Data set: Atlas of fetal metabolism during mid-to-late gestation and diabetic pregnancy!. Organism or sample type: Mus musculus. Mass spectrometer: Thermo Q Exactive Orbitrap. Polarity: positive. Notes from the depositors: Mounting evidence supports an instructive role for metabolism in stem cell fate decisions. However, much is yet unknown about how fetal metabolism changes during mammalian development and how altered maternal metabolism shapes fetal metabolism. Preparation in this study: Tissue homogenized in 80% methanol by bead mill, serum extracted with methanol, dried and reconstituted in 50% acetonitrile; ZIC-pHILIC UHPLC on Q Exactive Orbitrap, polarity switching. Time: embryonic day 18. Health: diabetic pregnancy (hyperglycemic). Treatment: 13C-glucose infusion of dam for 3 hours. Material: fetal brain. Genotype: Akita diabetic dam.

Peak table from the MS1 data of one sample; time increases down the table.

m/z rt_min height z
282.0999 9.18 4.3e4 -
203.0424 9.18 4.2e4 -
298.9923 9.18 3.8e4 -
278.9091 9.18 3.5e4 -
618.4484 9.18 3.3e4 -
309.0147 9.18 3.1e4 -
122.0812 9.18 2.9e4 -
276.0738 9.18 2.7e4 -
358.8751 9.18 2.6e4 -
706.5114 9.18 2.6e4 -
521.0654 9.18 2.6e4 -
244.1173 9.18 2.4e4 -
287.0326 9.18 2.2e4 -
286.0281 9.18 2.1e4 -
110.0796 9.18 2.0e4 -
265.0501 9.18 1.9e4 -
193.1332 9.18 1.9e4 -
398.9929 9.18 1.6e4 -
233.0586 9.18 1.4e4 -
173.0918 9.18 1.2e4 -
354.2842 9.18 1.1e4 -
308.0740 9.24 1.6e5 1
219.0049 9.24 1.6e5 1
313.0286 9.24 1.5e5 1
237.0154 9.24 1.1e5 1
291.0468 9.24 9.7e4 1
353.1334 9.24 7.8e4 -
290.0630 9.24 5.8e4 1
176.9613 9.24 5.0e4 -
276.0465 9.24 4.9e4 -
329.0038 9.24 3.1e4 -
277.0498 9.24 3.0e4 -
255.0258 9.24 2.8e4 -
316.0786 9.24 2.3e4 -
204.0609 9.24 2.2e4 -
332.0528 9.24 2.2e4 -
222.0148 9.24 1.8e4 -
705.7953 9.24 1.6e4 -
338.9008 9.24 1.5e4 -
496.9694 9.24 1.3e4 -
262.1433 9.24 9.6e3 -
303.0467 9.29 6.4e4 -
321.0572 9.29 2.9e4 -
261.1201 9.29 2.8e4 -
346.0887 9.29 2.3e4 -
302.0706 9.29 1.9e4 -
347.1661 9.29 1.9e4 -
343.0392 9.29 1.7e4 -
618.5740 9.29 1.5e4 -
250.0376 9.29 1.5e4 -
281.0292 9.29 1.2e4 -
554.0769 9.29 1.2e4 -
231.0107 9.34 1.3e5 -
226.0554 9.34 6.8e4 -
346.1239 9.34 2.7e4 -
246.9847 9.34 2.7e4 -
193.9880 9.34 2.2e4 -
157.0969 9.34 2.0e4 -
289.1136 9.34 1.8e4 -
323.0109 9.34 1.5e4 -
394.1884 9.34 1.1e4 -
304.2475 9.34 1.1e4 -
333.0589 9.39 5.7e4 -
316.0319 9.39 3.7e4 -
240.9246 9.39 3.6e4 -
294.1394 9.39 3.1e4 -
665.0375 9.39 2.8e4 1
198.9431 9.39 2.4e4 -
319.1603 9.39 2.2e4 -
161.1282 9.39 1.7e4 -
586.0940 9.45 1.4e5 -
587.0974 9.45 1.2e5 1
590.1078 9.45 6.8e4 1
589.0429 9.45 6.0e4 1
309.1649 9.45 5.2e4 1
205.1181 9.45 4.3e4 -
502.9849 9.45 2.3e4 -
366.0955 9.45 2.0e4 -
567.0607 9.45 1.3e4 -
89.0714 9.45 1.1e4 -
337.1708 9.50 5.2e4 -
684.2541 9.50 4.7e4 1
214.9706 9.50 2.3e4 -
97.0280 9.50 1.5e4 -
160.1329 9.50 9.2e3 -
260.0524 9.55 1.1e5 -
386.0461 9.55 7.7e4 -
529.9852 9.55 7.5e4 -
327.5957 9.55 6.1e4 2
342.2011 9.55 3.0e4 -
538.0820 9.55 3.0e4 -
605.9782 9.55 2.7e4 -
307.9456 9.55 2.1e4 -
595.9346 9.55 2.0e4 -
725.9237 9.55 1.9e4 -
257.1685 9.55 1.7e4 -
649.0210 9.55 1.7e4 -
359.0838 9.55 1.5e4 -
162.1122 9.55 1.5e4 -
173.1283 9.55 9.3e3 -
525.0283 9.60 1.5e5 1
212.1312 9.60 9.3e4 -
400.2432 9.60 8.3e4 -
252.1436 9.60 6.1e4 -
152.0560 9.60 5.8e4 -
212.0810 9.60 5.7e4 -
426.9904 9.60 4.3e4 -
627.9468 9.60 4.1e4 -
235.1170 9.60 3.4e4 -
176.0373 9.60 2.9e4 -
871.0594 9.60 2.9e4 -
177.0504 9.60 2.8e4 -
586.9748 9.60 2.7e4 -
196.0802 9.60 2.6e4 -
596.0600 9.60 2.2e4 -
567.9686 9.60 1.7e4 -
270.1807 9.60 1.2e4 -
206.1021 9.60 1.1e4 -
164.0916 9.60 9.0e3 -
319.1127 9.66 1.7e5 -
621.1922 9.66 1.5e5 2
529.9682 9.66 1.4e5 1
139.0177 9.66 1.2e5 -
768.0309 9.66 7.4e4 -
621.0668 9.66 6.3e4 1
207.0052 9.66 6.0e4 -
472.1237 9.66 4.7e4 -
624.0936 9.66 4.4e4 -
180.0442 9.66 4.1e4 -
267.0562 9.66 4.0e4 -
546.9979 9.66 3.9e4 -
364.0991 9.66 3.9e4 -
274.0137 9.66 3.8e4 -
257.1524 9.66 2.6e4 -
284.1960 9.66 2.4e4 -
231.0359 9.66 2.2e4 -
417.1603 9.66 2.2e4 -
993.3042 9.66 2.1e4 -
750.0675 9.66 2.0e4 -
680.9244 9.66 1.5e4 -
290.0718 9.66 1.2e4 -
201.1120 9.66 1.0e4 -
710.2196 9.71 1.7e5 -
521.0655 9.71 8.9e4 -
281.0729 9.71 8.3e4 -
284.0829 9.71 7.4e4 -
127.0390 9.71 5.6e4 -
543.0475 9.71 3.6e4 -
503.1025 9.71 3.2e4 -
790.0095 9.71 3.1e4 -
282.0764 9.71 3.0e4 -
462.1930 9.71 2.9e4 -
484.2754 9.71 2.8e4 -
298.9923 9.71 2.7e4 -
228.0257 9.71 2.7e4 -
305.0005 9.71 2.2e4 -
145.0970 9.71 2.1e4 -
993.5044 9.71 2.0e4 -
551.9509 9.71 1.9e4 -
494.1054 9.71 1.8e4 -
827.7536 9.71 1.8e4 -
286.0281 9.71 1.7e4 -
709.7900 9.77 1.6e5 -
621.5681 9.77 1.4e5 -
212.1055 9.77 1.0e5 -
290.1449 9.77 7.8e4 -
277.1023 9.77 7.0e4 -
265.0554 9.77 5.4e4 -
709.6467 9.77 5.4e4 1
827.9212 9.77 5.1e4 3
212.1363 9.77 4.7e4 -
262.1387 9.77 4.6e4 -
744.0807 9.77 3.6e4 -
386.2310 9.77 3.2e4 -
320.1082 9.77 2.7e4 -
993.7052 9.77 2.2e4 -
244.1900 9.77 1.5e4 -
710.3627 9.82 1.1e5 -
587.1082 9.82 7.6e4 -
276.1549 9.82 6.8e4 -
828.0884 9.82 5.3e4 3
88.0382 9.82 4.2e4 -
304.1604 9.82 3.6e4 -
221.1488 9.82 3.3e4 -
596.1850 9.82 2.4e4 -
360.1490 9.82 1.9e4 -
993.9054 9.82 1.5e4 -
139.0500 9.82 1.0e4 -
488.1627 9.88 1.5e5 1
305.0830 9.88 1.4e5 -
256.1649 9.88 1.3e5 -
305.1542 9.88 1.2e5 -
304.9546 9.88 1.0e5 -
612.1796 9.88 9.6e4 -
305.2354 9.88 8.8e4 -
565.1265 9.88 8.2e4 -
424.1550 9.88 8.0e4 1
547.1633 9.88 7.9e4 -
710.5057 9.88 6.6e4 -
305.0356 9.88 6.4e4 -
812.0921 9.88 6.4e4 -
228.1954 9.88 6.3e4 -
305.0449 9.88 4.9e4 -
269.0763 9.88 4.8e4 -
305.0228 9.88 3.2e4 -
305.1703 9.88 3.1e4 -
834.0690 9.88 2.8e4 -
365.2061 9.88 2.0e4 -
452.1500 9.88 1.9e4 -
712.2183 9.88 1.8e4 -
679.2042 9.88 1.8e4 -
176.1411 9.88 1.6e4 -
175.2043 9.88 1.6e4 -
224.1278 9.88 1.5e4 -
200.1834 9.88 1.2e4 -
218.1496 9.88 1.0e4 -
370.2330 9.88 1.0e4 -
516.1846 9.93 1.9e5 1
322.1235 9.93 1.5e5 -
263.0866 9.93 1.1e5 -
158.0441 9.93 7.4e4 -
446.1159 9.93 7.2e4 -
349.0612 9.93 5.9e4 -
621.8181 9.93 5.7e4 -
70.2409 9.93 5.4e4 -
447.0378 9.93 4.6e4 -
313.1747 9.93 4.6e4 -
394.1447 9.93 4.1e4 -
76.2736 9.93 4.0e4 -
241.0812 9.93 3.6e4 -
257.1491 9.93 3.6e4 -
363.1497 9.93 2.6e4 -
384.0703 9.93 2.6e4 -
141.1133 9.93 2.0e4 -
451.1659 9.93 1.7e4 -
842.2549 9.93 1.7e4 -
468.0978 9.93 1.6e4 -
84.0446 9.93 1.5e4 -
454.1587 9.93 1.3e4 -
186.1235 9.93 1.2e4 -
226.1072 9.93 1.1e4 -
425.0433 9.93 1.1e4 -
342.1694 9.93 8.9e3 -
404.0244 9.98 1.3e5 -
192.0500 9.98 1.1e5 -
290.0975 9.98 7.1e4 -
276.1951 9.98 4.5e4 1
187.0000 9.98 4.0e4 -
204.0267 9.98 2.3e4 -
426.0063 9.98 1.8e4 -
206.0550 9.98 1.6e4 -
565.2101 9.98 1.5e4 -
217.0816 9.98 1.2e4 -
129.0658 9.98 1.1e4 -
392.2864 9.98 1.0e4 -
249.0709 10.03 3.7e4 -
83.0608 10.03 1.1e4 -
212.0137 10.09 1.4e5 -
291.0817 10.09 1.2e5 1
238.0374 10.09 1.0e5 -
212.1788 10.09 9.0e4 -
74.0970 10.09 5.5e4 -
617.1526 10.09 4.8e4 -
554.1410 10.09 4.3e4 -
917.2479 10.09 4.2e4 -
313.0634 10.09 4.0e4 -
147.1126 10.09 3.8e4 -
274.1756 10.09 1.4e4 -
171.0530 10.09 1.0e4 -
250.0503 10.14 1.2e5 -
309.1648 10.14 9.7e4 -
669.0772 10.14 6.6e4 1
399.1436 10.14 5.3e4 1
382.1994 10.14 5.1e4 -
651.1115 10.14 5.0e4 -
621.9444 10.14 3.1e4 -
146.1650 10.14 3.0e4 -
824.2445 10.14 2.7e4 -
70.5706 10.14 2.4e4 -
754.1759 10.14 1.7e4 -
204.1228 10.14 1.6e4 -
171.1377 10.14 1.6e4 -
189.1483 10.14 1.5e4 -
89.1078 10.14 1.1e4 -
118.0522 10.14 1.1e4 -
225.1227 10.14 9.7e3 -
590.0879 10.20 6.8e4 1
277.1023 10.20 6.8e4 -
657.1222 10.20 5.2e4 1
746.0958 10.20 4.9e4 1
355.0179 10.20 4.1e4 -
537.0976 10.20 3.7e4 2
372.0444 10.20 2.0e4 -
439.2100 10.20 1.3e4 -
117.0660 10.20 1.1e4 -
184.1403 10.20 9.7e3 -
220.1817 10.20 8.8e3 -
152.0704 10.20 8.4e3 -
375.2226 10.25 5.1e4 -
300.1910 10.25 4.9e4 -
188.1153 10.25 4.9e4 -
301.1516 10.25 4.2e4 -
612.1258 10.25 3.0e4 -
212.0745 10.25 2.7e4 -
204.1471 10.25 2.5e4 -
556.1367 10.25 2.4e4 -
316.1609 10.25 2.4e4 -
212.1407 10.25 1.9e4 -
212.1233 10.25 1.6e4 -
755.0914 10.25 1.2e4 -
140.0372 10.25 1.1e4 -
384.2199 10.25 9.7e3 -
104.0786 10.30 1.2e5 -
733.1060 10.30 4.0e4 1
104.0923 10.30 3.9e4 -
263.0867 10.36 1.8e5 1
104.0788 10.36 1.3e5 -
104.1346 10.36 1.2e5 1
104.0953 10.36 1.0e5 -
104.1108 10.36 8.1e4 -
711.1249 10.36 7.6e4 1
245.0761 10.36 2.6e4 -
104.1001 10.36 2.3e4 -
104.1129 10.36 2.1e4 -
285.0686 10.36 2.0e4 -
104.0984 10.36 1.8e4 -
270.0575 10.36 1.6e4 -
93.0654 10.36 7.5e3 -
182.0841 10.36 7.1e3 -
104.0794 10.41 1.3e5 -
104.1190 10.41 9.6e4 -
104.1035 10.41 8.8e4 -
248.0758 10.41 7.4e4 -
104.1032 10.41 4.6e4 -
104.1216 10.41 3.4e4 -
104.1145 10.41 3.3e4 -
198.9430 10.41 2.7e4 -
158.9122 10.41 1.6e4 -
183.9648 10.41 1.3e4 -
397.1015 10.41 1.2e4 -
206.1518 10.41 1.1e4 -
240.9148 10.41 1.0e4 -
260.0008 10.41 1.0e4 -
224.9785 10.41 7.8e3 -
142.9383 10.48 9.4e4 -
164.9202 10.48 2.8e4 -
262.8966 10.48 1.6e4 -
193.9879 10.48 1.2e4 -
354.0249 10.48 1.2e4 -
299.0131 10.48 1.1e4 -
340.0267 10.48 8.5e3 -
259.0209 10.48 8.1e3 -
308.0717 10.48 6.5e3 -
104.1355 10.53 1.1e5 1
104.1199 10.53 5.7e4 -
104.0808 10.53 4.4e4 -
338.0295 10.53 2.4e4 -
294.0577 10.53 1.4e4 -
277.0313 10.53 1.2e4 -
106.0500 10.53 8.0e3 -
104.1175 10.59 5.2e4 -
117.1023 10.59 2.2e4 -
270.1804 10.59 9.4e3 -
563.9478 10.59 7.5e3 -
502.0010 10.65 1.5e5 1
466.0123 10.65 9.6e4 1
212.0612 10.65 7.3e4 -
484.9743 10.65 4.2e4 -
506.9580 10.65 3.7e4 -
547.9704 10.65 2.6e4 -
487.9945 10.65 2.0e4 -
523.9704 10.65 1.6e4 -
655.1171 10.65 1.2e4 -
152.0558 10.65 1.2e4 -
522.0073 10.65 1.1e4 -
507.0267 10.65 8.9e3 -
542.0067 10.65 8.2e3 -
240.1702 10.65 7.9e3 -
564.9961 10.65 7.2e3 -
481.9862 10.65 7.0e3 -
131.0531 10.65 5.0e3 -
216.0190 10.71 1.3e5 -
217.0224 10.71 1.3e5 -
210.0606 10.71 1.1e5 -
230.9897 10.71 6.9e4 -
265.1111 10.71 6.3e4 1
606.0828 10.71 5.0e4 1
218.0257 10.71 4.2e4 -
205.1293 10.71 4.2e4 -
212.0683 10.71 3.8e4 -
211.0640 10.71 3.5e4 -
236.9977 10.71 2.9e4 -
297.0560 10.71 2.7e4 -
232.9965 10.71 2.5e4 -
231.9928 10.71 2.3e4 -
243.1369 10.71 1.7e4 -
296.0970 10.71 1.5e4 -
219.0295 10.71 1.5e4 -
609.0923 10.71 1.4e4 -
213.0706 10.71 1.3e4 -
